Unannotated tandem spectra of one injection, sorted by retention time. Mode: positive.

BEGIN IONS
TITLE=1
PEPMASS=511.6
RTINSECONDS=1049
235.3 22
255.4 24
257.3 31
267.2 25
283.3 22
285.1 35
307.4 24
317.3 22
325.4 23
335.4 41
353.4 23
361.5 47
373.6 22
375.4 31
377.5 68
379.3 128
387.5 23
393.5 57
397.4 168
405.4 48
415.5 160
423.5 36
433.4 786
451.4 999
469.5 57
475.5 50
483.5 44
493.4 584
END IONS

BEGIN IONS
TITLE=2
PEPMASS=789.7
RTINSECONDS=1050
493.6 28
511.6 34
553.6 77
571.6 96
625.7 26
667.7 11
685.6 402
703.7 22
727.8 21
728.9 15
729.7 128
745.6 999
746.5 18
770.6 12
771.7 26
END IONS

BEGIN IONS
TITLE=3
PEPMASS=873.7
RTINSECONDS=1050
327.1 15
491.6 27
509.6 123
551.7 67
569.6 918
653.7 16
655.6 10
665.7 40
667.6 13
683.6 11
707.7 67
725.6 362
741.5 17
743.7 70
749.6 11
751.7 26
767.6 363
769.6 199
785.6 625
787.7 80
795.6 37
811.6 64
813.6 109
829.6 999
855.6 107
END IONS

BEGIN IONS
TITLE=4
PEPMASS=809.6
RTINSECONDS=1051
583.7 44
625.5 140
633.4 81
641.6 113
643.7 56
644.6 53
665.6 51
683.6 999
685.7 67
686.8 47
705.5 70
723.5 427
726.7 46
743.6 69
744.6 68
745.6 109
746.7 64
747.8 51
761.6 181
762.5 180
765.5 952
766.4 45
768.5 41
787.4 194
788.6 92
789.6 161
790.7 95
791.6 73
END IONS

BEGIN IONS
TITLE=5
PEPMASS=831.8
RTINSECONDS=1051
509.5 25
527.6 14
569.6 47
683.6 20
725.7 32
727.7 32
735.7 10
743.7 66
753.5 13
769.6 54
771.7 92
787.6 345
788.6 172
789.7 999
790.9 15
795.5 23
813.6 155
END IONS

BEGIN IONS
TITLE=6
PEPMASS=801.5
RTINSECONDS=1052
523.6 14
565.5 23
583.5 609
643.6 11
685.7 15
697.5 145
715.6 32
739.5 14
741.6 20
745.7 37
746.7 18
757.6 999
767.4 10
778.8 16
783.4 22
789.6 53
790.7 38
791.6 13
END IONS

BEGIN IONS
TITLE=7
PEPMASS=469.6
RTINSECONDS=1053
185.2 20
197.2 21
255.2 57
261.4 43
267.2 21
273.3 39
275.4 19
283.4 20
289.2 40
317.4 19
335.2 28
337.4 19
345.6 24
349.5 23
353.5 57
377.5 20
379.5 79
381.4 46
395.5 22
397.4 118
405.4 24
409.3 25
415.5 64
423.5 37
425.6 19
433.5 287
441.5 89
451.5 999
END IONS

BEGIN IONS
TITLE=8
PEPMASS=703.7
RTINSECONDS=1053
219.2 27
343.5 29
345.5 23
377.5 62
391.4 36
395.3 78
409.4 20
413.5 98
431.4 95
449.4 161
467.4 204
484.8 22
485.5 40
571.6 56
587.4 21
613.5 40
623.7 32
625.6 40
631.5 58
641.5 50
642.9 42
643.6 415
644.5 37
645.6 67
659.6 743
667.5 44
685.6 999
686.7 44
END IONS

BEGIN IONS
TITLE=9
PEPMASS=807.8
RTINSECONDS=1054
643.8 25
661.6 29
681.6 35
683.6 134
684.7 37
685.6 74
701.7 29
703.6 70
721.5 354
727.7 32
741.6 40
743.7 117
745.5 666
747.6 64
759.6 82
760.9 42
761.6 120
762.7 86
763.7 891
764.8 48
765.4 214
766.6 52
767.5 32
771.7 65
785.6 84
787.6 164
788.9 118
789.6 999
END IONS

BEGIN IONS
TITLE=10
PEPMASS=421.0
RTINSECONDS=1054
128.0 92
282.4 95
301.2 208
305.3 128
310.5 80
311.2 95
313.1 128
321.3 133
323.3 115
325.4 264
327.1 102
333.6 117
334.4 158
339.3 128
347.6 730
349.3 90
350.3 96
359.0 517
363.0 366
363.8 591
375.7 159
378.4 84
380.2 94
391.4 258
393.6 86
402.7 999
403.5 763
411.9 176
END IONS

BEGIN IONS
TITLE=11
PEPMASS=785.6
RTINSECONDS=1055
489.3 17
497.5 17
507.5 69
531.4 10
549.6 55
567.5 612
603.7 11
609.7 12
663.6 65
681.6 241
699.6 56
707.5 28
723.5 114
725.7 135
741.6 999
767.6 168
END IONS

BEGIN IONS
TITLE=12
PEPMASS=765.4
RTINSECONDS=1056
375.6 11
433.6 14
529.6 10
546.6 15
569.6 12
615.5 12
639.7 74
679.5 999
683.7 183
687.6 12
703.7 13
705.7 20
719.6 14
721.6 142
729.6 11
730.5 17
741.6 18
742.9 43
743.7 144
745.4 10
747.7 102
END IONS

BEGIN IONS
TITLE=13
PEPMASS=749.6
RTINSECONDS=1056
253.3 82
289.3 102
363.2 87
381.3 133
399.5 258
416.8 90
417.5 327
433.6 188
434.8 317
435.5 439
451.6 116
452.5 117
453.6 877
469.9 97
471.5 115
495.4 144
512.5 155
513.7 298
531.4 200
617.5 137
653.4 380
663.6 764
671.5 999
689.1 405
689.8 901
705.7 540
713.7 96
731.6 899
END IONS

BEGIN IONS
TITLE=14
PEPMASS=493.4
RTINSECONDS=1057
185.2 26
223.4 24
237.2 66
253.4 23
255.1 35
257.3 24
265.2 36
291.2 57
307.3 48
317.3 35
321.4 24
331.4 34
335.3 66
341.8 46
345.4 46
351.6 25
357.4 25
359.5 30
361.4 81
377.4 77
379.5 57
397.4 51
405.7 35
415.6 290
433.4 999
435.5 44
451.5 60
475.5 200
END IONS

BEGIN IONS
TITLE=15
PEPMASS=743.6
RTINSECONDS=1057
507.5 44
525.5 584
621.6 20
623.6 25
639.6 168
641.6 12
657.6 45
681.7 65
683.6 230
684.5 15
685.6 10
699.5 999
707.5 10
725.6 170
END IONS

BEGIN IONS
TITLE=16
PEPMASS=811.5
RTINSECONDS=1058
553.5 45
584.8 34
585.6 71
593.5 47
625.5 65
627.5 357
635.4 159
643.5 288
665.4 26
667.6 103
683.6 40
685.5 999
697.2 22
700.8 28
707.5 95
709.4 44
723.0 25
723.6 39
725.5 330
743.7 154
746.0 35
759.2 38
760.0 24
767.4 402
768.5 22
788.9 97
789.6 36
793.4 26
END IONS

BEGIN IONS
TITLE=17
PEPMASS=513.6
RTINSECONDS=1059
187.0 40
257.1 35
259.2 37
267.4 43
297.3 36
327.2 43
329.3 46
337.4 47
351.3 42
353.4 40
355.4 38
363.5 40
367.7 37
379.6 60
381.5 112
395.4 49
397.4 49
399.4 201
417.4 277
435.4 999
443.6 34
451.3 43
452.9 103
453.6 994
477.5 100
485.5 77
495.5 909
496.5 41
END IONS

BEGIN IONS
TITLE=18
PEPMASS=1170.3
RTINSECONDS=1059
569.6 40
583.6 18
683.6 12
685.6 16
717.9 13
726.8 21
743.7 44
745.7 19
747.1 14
765.7 16
767.2 28
769.5 24
779.6 14
785.5 68
787.5 999
788.5 151
789.1 11
789.7 116
790.9 12
798.6 12
808.8 15
887.6 17
985.1 12
1084.0 13
1117.9 18
1134.3 13
1138.5 25
1151.7 11
END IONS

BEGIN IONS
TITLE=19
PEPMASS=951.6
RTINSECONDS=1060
697.6 24
715.6 19
829.6 61
847.7 39
873.5 18
889.7 247
907.8 401
915.5 13
933.7 999
END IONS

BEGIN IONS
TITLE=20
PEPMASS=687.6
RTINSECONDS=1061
223.3 85
237.4 50
253.2 78
297.3 48
307.2 55
327.4 45
335.3 81
375.4 59
379.3 136
381.4 52
393.5 74
397.5 191
413.6 56
415.6 206
425.5 124
433.3 425
435.6 57
451.4 999
469.0 78
469.6 259
583.3 49
613.7 92
615.4 104
625.6 57
627.6 405
643.5 951
651.5 71
669.6 758
END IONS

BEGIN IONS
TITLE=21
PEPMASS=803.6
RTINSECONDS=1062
507.5 23
525.6 36
549.6 18
567.6 208
585.5 472
639.6 18
671.6 13
681.7 60
699.6 194
717.7 32
723.7 19
725.6 61
741.5 235
743.7 186
745.6 15
759.6 999
767.6 31
785.6 542
788.8 14
END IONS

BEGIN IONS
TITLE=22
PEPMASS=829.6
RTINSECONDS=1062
507.5 324
525.5 331
549.4 15
569.5 19
593.4 27
611.5 299
623.6 14
639.6 17
681.5 329
683.7 53
697.4 21
699.7 41
711.5 23
723.7 163
725.6 439
741.6 357
743.6 80
749.6 24
751.6 21
755.8 18
767.6 178
769.7 499
785.6 999
787.8 24
793.5 16
807.5 23
811.6 669
814.3 24
END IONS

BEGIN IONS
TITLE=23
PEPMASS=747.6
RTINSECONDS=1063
267.3 31
377.4 41
379.4 86
395.5 35
397.3 190
415.5 131
433.5 269
451.4 247
469.5 54
475.4 43
493.4 96
511.5 241
528.5 27
529.6 128
607.7 47
625.5 65
633.4 63
642.6 34
643.6 132
661.6 117
669.6 305
685.6 201
687.6 598
688.7 44
703.6 999
705.8 27
729.5 678
737.9 31
END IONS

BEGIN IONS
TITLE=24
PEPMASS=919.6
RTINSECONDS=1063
509.5 15
707.8 11
727.7 22
749.5 13
751.5 11
755.6 49
773.7 17
787.5 21
789.5 24
793.5 47
815.6 247
831.6 16
833.5 52
841.6 55
857.6 11
859.6 999
875.6 108
901.8 24
END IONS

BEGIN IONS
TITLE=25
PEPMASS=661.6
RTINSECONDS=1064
218.2 38
321.6 24
353.3 45
401.4 25
411.1 21
415.8 38
433.6 97
451.5 235
469.4 78
475.7 29
493.5 58
507.2 33
511.5 65
529.5 71
565.5 38
569.2 29
571.5 31
573.5 31
583.5 43
589.6 33
601.7 141
602.8 34
603.5 23
607.7 29
625.5 57
643.6 999
652.4 79
661.9 26
END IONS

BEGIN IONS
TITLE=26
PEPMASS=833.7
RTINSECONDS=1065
433.5 40
511.6 49
529.6 55
553.4 30
570.6 31
571.8 37
607.6 57
685.8 49
727.6 52
728.6 35
729.7 146
745.7 142
747.5 33
755.6 58
771.5 116
773.6 305
778.9 53
779.6 30
787.7 68
789.0 166
789.7 999
790.6 560
791.6 189
792.5 41
797.8 66
811.6 34
815.7 435
825.2 41
END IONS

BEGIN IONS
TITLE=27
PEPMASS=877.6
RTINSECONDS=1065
494.6 22
495.7 29
553.6 69
554.5 79
555.7 132
571.6 24
572.8 71
573.7 44
711.7 26
727.7 29
728.7 47
729.6 178
747.6 104
770.6 18
771.7 204
773.1 33
773.8 108
787.6 27
788.8 67
789.7 461
790.7 24
791.7 81
809.7 20
815.6 19
817.7 123
831.7 37
833.5 999
859.7 68
END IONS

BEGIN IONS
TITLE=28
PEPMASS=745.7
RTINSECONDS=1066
491.5 51
509.5 120
527.6 61
623.7 35
625.7 28
641.5 103
659.6 24
667.5 23
683.6 245
685.6 204
701.6 999
709.6 11
727.6 399
END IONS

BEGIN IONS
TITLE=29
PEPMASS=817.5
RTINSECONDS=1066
417.4 68
435.5 101
453.4 90
495.6 66
512.9 56
513.7 97
569.6 71
581.5 56
599.5 68
669.7 105
687.5 42
695.6 54
701.6 214
703.4 35
711.7 53
713.7 544
729.7 178
731.7 47
739.5 172
747.5 41
755.5 58
757.5 783
758.6 40
759.7 109
772.0 54
773.6 999
785.6 36
799.7 315
END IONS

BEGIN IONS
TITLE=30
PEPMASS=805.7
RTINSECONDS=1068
509.5 12
551.4 21
569.7 66
586.7 33
587.6 110
641.7 12
683.7 53
701.7 113
703.7 14
719.5 26
725.7 49
727.5 32
733.7 11
743.7 516
745.6 173
761.5 999
769.6 55
787.7 861
790.9 10
801.6 14
END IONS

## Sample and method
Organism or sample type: Actaea racemosa
Acquired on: LTQ XL
Material: seed extract
Data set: Analysis of botanicals and botanical supplements by LC-MS/MS-based molecular networking: approaches for annotating plant metabolites and authentication
